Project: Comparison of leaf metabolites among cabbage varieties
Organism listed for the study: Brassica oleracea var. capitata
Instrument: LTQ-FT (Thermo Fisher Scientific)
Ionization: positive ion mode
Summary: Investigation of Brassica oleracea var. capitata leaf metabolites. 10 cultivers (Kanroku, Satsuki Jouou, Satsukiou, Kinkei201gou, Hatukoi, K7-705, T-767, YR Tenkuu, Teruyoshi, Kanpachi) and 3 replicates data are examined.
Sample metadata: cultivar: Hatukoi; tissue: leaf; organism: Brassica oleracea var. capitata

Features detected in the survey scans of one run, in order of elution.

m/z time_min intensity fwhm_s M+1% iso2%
540.612 12.96 4.5e4 109 - -
380.039 12.96 7.7e3 17 - -
541.281 13.01 1.6e4 13 - -
798.246 13.01 1.2e4 9 - -
294.264 13.01 1.0e4 25 - -
309.997 13.01 8.3e3 29 - -
1148.759 13.01 8.3e3 13 - -
810.899 13.04 3.4e4 148 - -
391.083 13.08 1.8e4 6 - -
268.061 13.08 1.5e4 36 - -
391.284 13.08 1.2e4 10 - -
198.185 13.08 1.1e4 19 - -
236.184 13.11 4.0e4 47 - -
266.232 13.11 3.1e4 52 - -
249.206 13.11 1.6e4 39 - -
308.000 13.14 1.1e4 22 - -
381.035 13.23 1.8e4 17 - -
324.207 13.23 1.0e4 40 - -
519.182 13.26 4.6e4 11 - -
274.006 13.30 1.0e4 26 - -
469.353 13.40 5.5e4 33 45 -
294.264 13.40 1.1e4 61 - -
224.185 13.40 9.4e3 24 - -
610.273 13.45 1.3e4 52 - -
198.185 13.45 1.1e4 22 - -
269.088 13.48 1.9e4 9 - -
376.043 13.55 2.8e4 15 - -
508.148 13.55 2.6e4 16 - -
495.114 13.55 8.3e3 22 - -
309.997 13.55 7.6e3 38 - -
360.132 13.58 2.7e4 9 - -
224.185 13.58 1.1e4 17 - -
470.357 13.62 2.5e4 56 - -
236.184 13.67 3.8e4 16 - -
551.351 13.67 2.5e4 94 61 -
249.206 13.67 1.9e4 80 - -
381.035 13.67 1.9e4 39 - -
541.281 13.67 1.8e4 67 - -
610.295 13.67 9.7e3 24 - -
308.000 13.67 9.7e3 39 - -
360.132 13.70 4.4e4 6 - -
391.284 13.70 1.3e4 54 - -
274.006 13.70 1.1e4 8 - -
753.065 13.70 8.4e3 36 - -
268.061 13.73 1.2e4 24 - -
198.185 13.73 1.1e4 26 - -
324.207 13.73 1.0e4 37 - -
626.278 13.73 7.6e3 15 - -
540.946 13.76 3.8e4 105 - -
328.159 13.76 2.0e4 9 - -
1139.651 13.79 1.6e4 76 60 -
328.160 13.86 4.6e4 9 - -
328.153 13.86 8.0e3 11 - -
508.148 13.91 2.0e4 9 - -
224.185 13.91 1.3e4 17 - -
382.029 13.91 1.2e4 21 - -
1148.758 13.91 1.1e4 65 - -
379.038 13.98 4.8e4 141 - -
267.096 14.01 1.1e4 13 - -
266.232 14.05 3.6e4 47 - -
268.061 14.05 9.1e3 37 - -
328.088 14.16 3.3e4 7 - -
267.097 14.16 2.8e4 11 - -
310.077 14.16 2.1e4 13 - -
442.098 14.16 1.7e4 11 - -
489.160 14.20 2.2e4 8 - -
380.037 14.20 1.1e4 19 - -
274.007 14.20 9.4e3 26 - -
320.134 14.23 1.5e4 13 - -
198.185 14.27 9.7e3 13 - -
324.207 14.27 8.9e3 24 - -
1125.684 14.27 8.4e3 26 - -
469.353 14.30 4.7e4 20 - -
266.232 14.30 3.6e4 20 - -
365.191 14.30 1.6e4 15 - -
308.000 14.30 1.1e4 11 - -
474.106 14.35 3.2e4 9 - -
382.029 14.35 1.2e4 20 - -
541.281 14.35 1.2e4 13 - -
236.184 14.38 4.3e4 60 - -
337.160 14.38 3.6e4 15 - -
207.159 14.38 8.7e3 38 - -
811.903 14.48 1.1e4 17 - -
191.121 14.52 1.5e4 11 - -
198.185 14.52 1.1e4 12 - -
380.236 14.52 8.0e3 16 - -
499.116 14.57 2.0e4 11 - -
385.102 14.57 1.2e4 11 - -
391.284 14.60 1.1e4 20 - -
311.142 14.63 4.5e4 7 - -
1495.768 14.63 1.5e4 273 - -
1121.730 14.63 9.8e3 19 - -
166.084 14.66 4.5e4 12 - -
207.114 14.69 5.7e4 8 - -
166.085 14.69 4.9e4 10 - -
1266.772 14.69 3.1e4 10 - -
795.221 14.69 2.8e4 8 - -
610.295 14.69 1.5e4 33 - -
630.116 14.69 1.0e4 13 - -
223.516 14.69 9.8e3 17 - -
207.109 14.72 6.3e4 8 17 -
235.176 14.72 3.0e4 49 - -
223.513 14.72 1.2e4 14 - -
647.168 14.77 2.3e4 15 - -
386.109 14.77 1.8e4 19 - -
471.103 14.82 6.2e4 12 - -
499.116 14.82 4.0e4 9 - -
482.075 14.82 3.4e4 14 - -
465.063 14.82 3.0e4 12 - -
381.035 14.82 1.9e4 37 - -
566.069 14.82 1.8e4 7 - -
249.206 14.82 1.7e4 14 - -
382.029 14.82 1.5e4 28 - -
811.400 14.82 1.5e4 64 - -
473.099 14.82 1.3e4 7 - -
429.131 14.85 2.4e4 10 - -
316.085 14.89 1.1e4 11 - -
429.132 14.92 5.1e4 13 - -
224.185 14.92 1.7e4 13 - -
294.264 14.92 1.0e4 62 - -
309.997 14.92 1.0e4 64 - -
198.185 14.95 1.1e4 13 - -
308.000 14.95 9.0e3 28 - -
536.197 15.00 5.2e4 11 30 -
469.353 15.00 4.1e4 35 - -
834.407 15.00 9.6e3 15 - -
249.206 15.04 1.6e4 16 - -
274.006 15.04 7.6e3 24 - -
1139.651 15.07 1.5e4 71 - -
199.029 15.07 1.1e4 32 - -
381.035 15.10 1.9e4 25 - -
220.114 15.10 1.6e4 9 - -
220.117 15.13 1.9e4 9 - -
610.274 15.13 1.3e4 91 - -
324.207 15.16 9.8e3 28 - -
746.234 15.19 1.6e4 12 - -
354.076 15.23 5.4e4 12 - -
354.070 15.23 4.9e4 10 - -
236.184 15.23 3.7e4 12 - -
382.028 15.23 1.2e4 10 - -
1140.655 15.26 1.5e4 34 - -
354.084 15.26 9.4e3 14 - -
541.281 15.29 1.4e4 28 - -
340.102 15.29 1.3e4 10 - -
495.113 15.29 9.5e3 16 - -
308.000 15.29 8.3e3 21 - -
376.042 15.33 2.9e4 111 - -
1121.732 15.33 7.8e3 28 - -
381.035 15.36 1.9e4 19 - -
503.187 15.39 2.7e4 9 - -
249.206 15.42 1.7e4 27 - -
811.401 15.42 1.7e4 27 - -
198.185 15.42 1.3e4 28 - -
610.296 15.42 8.2e3 13 - -
818.396 15.42 7.6e3 15 - -
308.000 15.48 7.8e3 24 - -
266.233 15.51 3.2e4 19 - -
158.081 15.54 2.0e4 15 - -
377.046 15.54 8.4e3 42 - -
207.159 15.54 7.8e3 45 - -
199.108 15.57 1.6e4 13 - -
315.155 15.61 1.1e4 8 - -
249.206 15.64 1.4e4 17 - -
235.182 15.72 3.6e4 11 - -
357.129 15.72 3.5e4 11 - -
510.194 15.72 1.3e4 11 - -
199.029 15.75 9.1e3 21 - -
818.396 15.75 9.0e3 16 - -
391.284 15.82 1.1e4 71 - -
239.212 15.82 7.9e3 15 - -
392.148 15.85 2.7e4 13 - -
381.035 15.85 2.2e4 20 - -
382.029 15.85 1.6e4 26 - -
252.217 15.85 7.6e3 40 - -
249.206 15.89 1.2e4 11 - -
142.097 15.89 8.3e3 11 - -
284.206 15.97 2.6e4 9 - -
657.264 16.00 8.0e3 29 - -
294.264 16.03 1.2e4 18 - -
1146.753 16.06 3.3e4 69 65 -
812.410 16.06 7.9e3 12 - -
392.144 16.09 3.1e4 12 - -
392.138 16.12 2.7e4 10 - -
198.185 16.12 1.2e4 31 - -
540.946 16.17 2.8e4 33 - -
249.206 16.17 1.4e4 31 - -
834.407 16.17 7.6e3 18 - -
309.997 16.20 8.9e3 38 - -
382.029 16.24 1.6e4 25 - -
266.232 16.27 4.2e4 153 - -
469.353 16.27 4.0e4 62 - -
818.412 16.27 1.8e4 69 - -
235.176 16.30 4.0e4 24 - -
198.185 16.34 1.1e4 9 - -
236.184 16.39 5.3e4 27 - -
378.039 16.39 3.5e4 82 - -
610.273 16.39 1.6e4 54 - -
812.418 16.39 1.2e4 56 - -
640.286 16.42 8.0e3 33 - -
797.139 16.45 6.1e4 6 - -
810.954 16.48 1.1e4 51 - -
372.126 16.48 9.7e3 12 - -
1102.738 16.48 7.8e3 23 - -
551.853 16.51 1.7e4 103 - -
324.207 16.51 1.1e4 45 - -
199.029 16.51 8.9e3 25 - -
448.194 16.55 4.2e4 8 - -
372.128 16.58 3.6e4 10 - -
963.375 16.58 2.3e4 12 72 -
987.463 16.58 1.7e4 14 100 -
733.154 16.58 1.1e4 16 - -
726.223 16.62 5.2e4 10 37 -
425.066 16.62 1.3e4 10 - -
382.029 16.65 1.5e4 10 - -
294.264 16.65 1.5e4 20 - -
732.271 16.65 1.2e4 6 - -
378.040 16.72 3.3e4 17 - -
540.946 16.75 3.2e4 32 - -
810.874 16.75 3.0e4 413 - -
199.029 16.75 9.0e3 17 - -
195.088 16.75 8.0e3 17 - -
469.353 16.78 3.2e4 21 - -
236.184 16.82 4.9e4 27 - -
1146.753 16.82 2.4e4 15 - -
224.185 16.82 1.7e4 66 - -
811.903 16.82 1.1e4 15 - -
609.292 16.87 3.4e4 425 - -
551.351 16.87 2.3e4 129 - -
541.280 16.90 1.4e4 25 - -
1123.677 16.93 4.5e4 132 69 -
300.201 17.00 2.9e4 6 - -
290.113 17.00 2.9e4 7 - -
382.029 17.00 1.6e4 31 - -
370.112 17.03 2.5e4 18 - -
198.185 17.03 1.4e4 18 - -
324.207 17.03 1.2e4 42 - -
267.236 17.03 8.7e3 38 - -
142.097 17.08 1.1e4 23 - -
236.184 17.11 5.4e4 24 - -
205.094 17.11 4.3e4 10 - -
246.122 17.11 2.6e4 10 - -
378.040 17.14 3.3e4 10 - -
1021.262 17.14 3.2e4 9 - -
573.201 17.14 2.9e4 7 - -
1101.221 17.14 2.1e4 7 - -
670.155 17.14 1.8e4 9 - -
246.119 17.14 1.6e4 7 - -
1118.245 17.17 4.5e4 11 47 -
1034.445 17.17 2.9e4 14 121 -
483.106 17.17 2.7e4 19 - -
834.154 17.17 1.4e4 7 - -
223.516 17.17 1.3e4 18 - -
1101.736 17.17 1.1e4 20 - -
483.135 17.17 9.1e3 14 - -
897.130 17.20 3.6e4 9 - -
1057.342 17.20 3.6e4 17 74 -
817.156 17.20 3.6e4 9 - -
817.129 17.20 3.3e4 9 31 -
1074.369 17.20 1.7e4 16 - -
449.055 17.20 1.5e4 17 - -
931.128 17.20 1.4e4 11 - -
834.181 17.20 1.3e4 9 - -
1102.624 17.20 1.1e4 28 - -
391.284 17.20 8.7e3 31 - -
544.014 17.23 3.5e4 17 - -
555.053 17.23 3.0e4 17 - -
249.206 17.23 1.8e4 16 - -
198.185 17.23 1.6e4 16 - -
931.160 17.23 1.3e4 12 - -
207.159 17.23 1.0e4 31 - -
1121.733 17.31 1.0e4 14 - -
224.185 17.34 1.6e4 24 - -
610.296 17.34 8.5e3 20 - -
381.035 17.37 2.4e4 33 - -
469.353 17.41 3.5e4 18 - -
249.206 17.41 1.3e4 11 - -
199.029 17.41 1.2e4 122 - -
811.439 17.41 7.9e3 30 - -
493.117 17.44 1.2e4 15 - -
811.876 17.44 8.3e3 43 - -
308.000 17.48 1.3e4 46 - -
1104.705 17.48 8.0e3 30 - -
819.414 17.48 7.9e3 11 - -
495.113 17.52 1.2e4 17 - -
378.039 17.56 3.8e4 35 - -
549.181 17.56 2.2e4 11 - -
420.150 17.56 2.1e4 9 - -
198.185 17.56 1.1e4 28 - -
381.035 17.59 2.3e4 20 - -
142.097 17.59 8.4e3 13 - -
612.288 17.63 8.3e3 34 - -
236.184 17.66 5.4e4 31 - -
702.265 17.66 3.0e4 9 - -
470.356 17.66 1.9e4 28 - -
382.029 17.69 1.7e4 30 - -
399.164 17.74 4.9e4 7 - -
434.202 17.74 4.8e4 9 - -
876.259 17.74 3.3e4 11 35 -
641.270 17.74 1.4e4 19 - -
142.097 17.74 1.4e4 24 - -
294.264 17.74 1.3e4 19 - -
249.206 17.78 1.7e4 26 - -
391.284 17.81 1.5e4 11 - -
1147.756 17.84 2.1e4 37 - -
657.264 17.84 7.8e3 39 - -
198.185 17.88 1.3e4 26 - -
380.037 17.88 1.2e4 33 - -
531.170 17.91 2.5e4 13 - -
377.046 17.91 8.2e3 35 - -
540.946 17.96 3.4e4 43 - -
235.183 17.99 3.9e4 11 - -
1146.753 18.03 2.8e4 35 - -
470.356 18.06 1.9e4 51 - -
309.997 18.06 1.1e4 47 - -
224.185 18.10 1.7e4 60 - -
812.418 18.10 1.2e4 40 - -
613.210 18.10 8.1e3 19 - -
324.207 18.10 7.8e3 30 - -
381.035 18.13 2.8e4 72 - -
1148.757 18.13 8.9e3 13 - -
1140.654 18.18 9.0e3 26 - -
386.047 18.21 3.4e4 10 - -
382.029 18.21 2.0e4 13 - -
294.263 18.21 1.5e4 20 - -
249.206 18.25 1.6e4 48 - -
1495.789 18.31 1.2e4 110 - -
339.105 18.34 3.1e4 12 - -
355.100 18.34 2.6e4 16 - -
339.100 18.34 2.5e4 10 - -
355.094 18.34 1.9e4 10 - -
298.074 18.34 1.8e4 8 - -
344.116 18.34 1.4e4 10 - -
236.184 18.37 5.8e4 12 - -
551.351 18.37 2.4e4 94 - -
382.029 18.37 1.9e4 23 - -
441.099 18.42 4.8e4 10 - -
344.116 18.42 2.7e4 8 - -
380.028 18.42 2.5e4 140 - -
458.126 18.42 2.0e4 8 - -
493.117 18.45 1.2e4 21 - -
818.396 18.48 1.0e4 46 - -
294.264 18.48 9.3e3 24 - -
876.259 18.50 4.6e4 7 - -
811.903 18.50 1.3e4 14 - -
1140.653 18.50 1.1e4 10 - -
406.164 18.53 2.2e4 27 - -
834.405 18.53 1.0e4 11 - -
811.440 18.53 8.2e3 34 - -
324.207 18.53 7.6e3 13 - -
387.128 18.56 2.2e4 10 - -
388.254 18.59 3.7e4 10 - -
551.853 18.59 2.0e4 188 - -
513.114 18.63 7.6e3 8 - -
479.078 18.66 6.2e4 10 - -
399.118 18.66 5.5e4 10 - -
877.194 18.66 4.9e4 8 - -
376.042 18.66 3.7e4 247 - -
1087.352 18.66 3.1e4 10 61 -
991.203 18.66 2.9e4 8 - -
424.120 18.66 2.6e4 8 - -
1121.731 18.66 1.1e4 23 - -
379.038 18.70 6.1e4 187 - -
236.184 18.70 5.6e4 15 - -
974.177 18.70 3.4e4 8 - -
399.127 18.70 2.6e4 10 - -
1049.451 18.70 1.2e4 10 122 -
309.997 18.70 8.8e3 15 - -
380.037 18.73 1.5e4 17 - -
324.207 18.73 1.1e4 59 - -
266.232 18.76 4.4e4 91 - -
521.201 18.76 2.5e4 11 - -
556.239 18.76 1.7e4 11 - -
224.185 18.81 1.7e4 19 - -
495.113 18.88 9.8e3 13 - -
457.127 18.91 5.3e4 11 - -
387.118 18.91 1.0e4 9 - -
811.901 18.91 1.0e4 19 - -
540.605 18.91 7.8e3 16 - -
377.047 18.91 7.7e3 47 - -
387.128 18.94 5.6e4 13 - -
142.097 18.94 7.6e3 20 - -
294.263 18.98 1.6e4 42 - -
470.165 19.03 2.3e4 9 - -
198.185 19.03 1.2e4 26 - -
1104.705 19.03 9.5e3 41 - -
332.170 19.06 5.8e4 8 - -
381.035 19.06 2.4e4 11 - -
358.095 19.06 1.5e4 8 - -
224.185 19.06 1.4e4 21 - -
874.298 19.09 4.1e4 8 - -
199.029 19.09 1.1e4 36 - -
332.164 19.12 2.1e4 9 - -
235.185 19.15 1.0e4 14 - -
223.511 19.15 7.7e3 27 - -
308.000 19.18 1.2e4 76 - -
198.185 19.18 8.9e3 9 - -
541.281 19.21 2.0e4 42 - -
570.218 19.27 5.6e4 11 - -
387.128 19.27 2.6e4 9 - -
373.128 19.27 1.8e4 9 - -
